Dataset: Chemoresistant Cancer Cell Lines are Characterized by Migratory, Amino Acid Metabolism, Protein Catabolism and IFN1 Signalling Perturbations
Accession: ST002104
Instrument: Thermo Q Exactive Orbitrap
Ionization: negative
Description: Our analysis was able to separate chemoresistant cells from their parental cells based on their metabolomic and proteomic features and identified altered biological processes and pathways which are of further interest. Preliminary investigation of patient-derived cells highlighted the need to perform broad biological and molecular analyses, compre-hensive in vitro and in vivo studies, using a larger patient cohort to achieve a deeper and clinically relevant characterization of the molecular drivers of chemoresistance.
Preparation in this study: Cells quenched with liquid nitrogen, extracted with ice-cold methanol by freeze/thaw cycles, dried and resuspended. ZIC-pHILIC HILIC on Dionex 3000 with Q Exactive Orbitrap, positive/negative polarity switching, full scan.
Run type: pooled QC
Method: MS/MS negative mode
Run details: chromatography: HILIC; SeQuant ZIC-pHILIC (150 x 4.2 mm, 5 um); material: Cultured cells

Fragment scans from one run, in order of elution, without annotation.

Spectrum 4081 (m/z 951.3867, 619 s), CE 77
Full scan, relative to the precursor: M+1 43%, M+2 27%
#1 79.9572 : 66
#2 80.9650 : 2
#3 92.0674 : 4
#4 106.9804 : 2
#5 237.0909 : 100
#6 238.0936 : 9

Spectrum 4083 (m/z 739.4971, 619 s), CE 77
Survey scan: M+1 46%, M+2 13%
#1 51.9202 : 30
#2 61.9880 : 65
#3 79.9573 : 36
#4 81.0344 : 88
#5 83.0501 : 70
#6 199.7825 : 40
#7 225.1600 : 100
#8 297.8292 : 38
#9 375.4045 : 35
#10 451.3288 : 77
#11 677.4937 : 70

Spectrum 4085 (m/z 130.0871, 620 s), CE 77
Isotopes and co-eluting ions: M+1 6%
#1 55.9244 : 1
#2 92.0674 : 3
#3 130.0871 : 100

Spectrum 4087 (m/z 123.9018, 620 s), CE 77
#1 89.0242 : 2
#2 123.9018 : 100

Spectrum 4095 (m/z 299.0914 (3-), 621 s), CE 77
#1 79.9572 : 100
#2 80.9650 : 3
#3 106.9806 : 3
#4 114.9359 : 2
#5 116.9342 : 6
#6 216.8301 : 3
#7 237.0910 : 81
#8 238.0943 : 10

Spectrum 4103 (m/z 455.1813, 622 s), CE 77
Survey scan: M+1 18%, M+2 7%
#1 67.0193 : 5
#2 79.9572 : 100
#3 82.9539 : 7
#4 92.0655 : 10
#5 114.9361 : 12
#6 237.0908 : 54
#7 238.0937 : 6

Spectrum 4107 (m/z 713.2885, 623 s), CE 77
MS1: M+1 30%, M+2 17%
#1 79.9572 : 100
#2 80.9650 : 2
#3 92.0654 : 3
#4 237.0910 : 66
#5 238.0946 : 7

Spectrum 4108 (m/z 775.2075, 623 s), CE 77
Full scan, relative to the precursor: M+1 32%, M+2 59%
#1 64.9888 : 2
#2 72.0975 : 2
#3 79.9572 : 100
#4 80.9652 : 2
#5 92.0691 : 14
#6 93.0340 : 2
#7 115.8518 : 2
#8 237.0673 : 4
#9 237.0909 : 60
#10 238.0936 : 4
#11 298.7732 : 2
#12 393.1631 : 2
#13 453.2004 : 2

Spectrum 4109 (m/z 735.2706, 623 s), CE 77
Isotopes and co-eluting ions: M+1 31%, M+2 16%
#1 79.9572 : 100
#2 92.0658 : 23
#3 237.0911 : 65
#4 238.0938 : 10

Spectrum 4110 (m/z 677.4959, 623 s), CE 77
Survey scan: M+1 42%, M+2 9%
#1 79.9572 : 100
#2 83.9626 : 12
#3 92.0651 : 72
#4 92.0715 : 28
#5 119.0591 : 13
#6 237.0902 : 54
#7 278.9632 : 11
#8 313.8800 : 12

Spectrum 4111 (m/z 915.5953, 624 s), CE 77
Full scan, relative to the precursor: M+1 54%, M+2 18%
#1 79.9572 : 99
#2 80.9650 : 5
#3 106.9804 : 4
#4 128.0350 : 2
#5 237.0909 : 100
#6 238.0937 : 8
#7 684.1535 : 2

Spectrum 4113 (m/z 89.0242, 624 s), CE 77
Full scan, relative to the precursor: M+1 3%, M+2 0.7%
#1 64.9620 : 2
#2 89.0242 : 100

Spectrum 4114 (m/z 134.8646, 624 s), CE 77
#1 92.0660 : 1
#2 134.8651 : 100

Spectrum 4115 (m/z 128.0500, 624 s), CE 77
#1 50.9304 : 21
#2 82.0296 : 100
#3 92.0672 : 36
#4 109.8736 : 24

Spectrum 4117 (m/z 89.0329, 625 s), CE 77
#1 71.0137 : 100
#2 87.0086 : 69

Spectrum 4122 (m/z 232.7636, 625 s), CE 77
#1 132.8676 : 67
#2 134.8651 : 100

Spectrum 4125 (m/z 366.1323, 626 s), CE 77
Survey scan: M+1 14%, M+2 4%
#1 79.9572 : 100
#2 80.9650 : 2
#3 106.9805 : 2
#4 237.0910 : 57
#5 238.0939 : 6

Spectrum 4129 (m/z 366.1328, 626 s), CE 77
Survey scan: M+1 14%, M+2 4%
#1 79.9572 : 100
#2 80.9649 : 3
#3 81.9529 : 7
#4 106.9806 : 3
#5 237.0910 : 57
#6 238.0939 : 8
#7 239.0862 : 4

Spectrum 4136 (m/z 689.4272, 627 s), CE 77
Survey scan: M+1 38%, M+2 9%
#1 79.9572 : 100
#2 80.9649 : 4
#3 92.0674 : 4
#4 106.9805 : 2
#5 237.0909 : 56
#6 238.0941 : 5

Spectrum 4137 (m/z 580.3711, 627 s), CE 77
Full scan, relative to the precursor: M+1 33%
#1 56.9929 : 23
#2 58.9556 : 23
#3 79.9572 : 32
#4 111.0187 : 23
#5 114.9353 : 27
#6 128.0351 : 100
#7 197.9678 : 21
#8 260.0475 : 25
#9 307.2162 : 29

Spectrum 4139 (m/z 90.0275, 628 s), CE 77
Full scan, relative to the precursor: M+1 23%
#1 57.9487 : 32
#2 71.0136 : 88
#3 75.9992 : 41
#4 90.0276 : 100

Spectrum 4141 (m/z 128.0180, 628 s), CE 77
#1 80.1043 : 24
#2 82.0297 : 100
#3 105.9905 : 22

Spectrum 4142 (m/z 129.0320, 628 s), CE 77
#1 72.9563 : 34
#2 73.0164 : 33
#3 82.0297 : 100
#4 116.1410 : 34

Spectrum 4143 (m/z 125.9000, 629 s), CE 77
#1 51.9407 : 1
#2 74.9749 : 1
#3 98.0103 : 1
#4 125.8995 : 100

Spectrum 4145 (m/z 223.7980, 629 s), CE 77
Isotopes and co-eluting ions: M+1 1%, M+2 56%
#1 83.0503 : 2
#2 92.0673 : 3
#3 123.9018 : 100
#4 125.8995 : 96
#5 134.8643 : 3
#6 223.7984 : 8

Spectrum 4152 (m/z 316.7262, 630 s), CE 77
#1 79.9572 : 23
#2 89.9408 : 65
#3 91.9390 : 38
#4 114.9360 : 45
#5 116.9342 : 82
#6 123.9018 : 51
#7 125.8995 : 100
#8 128.0350 : 41
#9 172.9777 : 46
#10 174.9760 : 26
#11 214.8324 : 18
#12 216.8300 : 37
#13 216.9676 : 52
#14 218.9657 : 25

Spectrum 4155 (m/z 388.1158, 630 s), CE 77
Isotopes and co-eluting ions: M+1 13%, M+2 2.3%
#1 79.9572 : 100
#2 92.0658 : 6
#3 106.9806 : 3
#4 114.9361 : 17
#5 116.9342 : 30
#6 125.8992 : 9
#7 127.8972 : 4
#8 128.0351 : 13
#9 205.8665 : 7
#10 207.8646 : 5
#11 216.8304 : 5
#12 235.0754 : 2
#13 237.0911 : 72
#14 238.0945 : 8

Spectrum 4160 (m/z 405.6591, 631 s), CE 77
#1 89.9408 : 34
#2 91.9391 : 12
#3 114.9360 : 100
#4 116.9342 : 48
#5 123.9017 : 21
#6 125.8995 : 19
#7 172.9776 : 23
#8 205.8672 : 11
#9 214.8323 : 24
#10 216.8296 : 9
#11 216.9675 : 33
#12 218.9658 : 10
#13 305.9000 : 11
#14 307.8987 : 12

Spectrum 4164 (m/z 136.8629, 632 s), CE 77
#1 93.0345 : 1
#2 136.8625 : 100

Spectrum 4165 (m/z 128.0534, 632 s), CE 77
#1 58.0039 : 27
#2 72.9206 : 26
#3 82.0297 : 100
#4 93.1181 : 30
#5 118.8680 : 31
